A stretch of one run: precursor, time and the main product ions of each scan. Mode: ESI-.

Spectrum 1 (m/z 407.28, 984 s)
#Mass	relative abundance
407.280	100

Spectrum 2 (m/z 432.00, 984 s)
#Mass	relative abundance
432.000	100

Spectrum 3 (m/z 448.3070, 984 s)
#Mass	relative abundance
448.307	100

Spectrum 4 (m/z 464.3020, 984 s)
#Mass	relative abundance
464.302	100

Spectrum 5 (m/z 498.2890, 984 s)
#Mass	relative abundance
498.289	100

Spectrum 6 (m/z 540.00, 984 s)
#Mass	relative abundance
540.000	100

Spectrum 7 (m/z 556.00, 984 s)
#Mass	relative abundance
556.000	100

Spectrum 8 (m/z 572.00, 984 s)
#Mass	relative abundance
572.000	100

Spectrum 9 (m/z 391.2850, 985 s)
#Mass	relative abundance
391.285	100

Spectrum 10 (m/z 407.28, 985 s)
#Mass	relative abundance
407.280	100

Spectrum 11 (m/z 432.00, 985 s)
#Mass	relative abundance
432.000	100

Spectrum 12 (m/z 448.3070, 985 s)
#Mass	relative abundance
448.307	100

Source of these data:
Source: Mus musculus
Acquired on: Thermo TSQ Quantiva
Material: Intestine
Genotype: wild type (TCF7L2 LoxP/LoxP control)
Treatment: choline-deficient high-fat diet (CDAHFD) for 8 weeks
Method: bile acid analysis, targeted LC-MS
Dataset: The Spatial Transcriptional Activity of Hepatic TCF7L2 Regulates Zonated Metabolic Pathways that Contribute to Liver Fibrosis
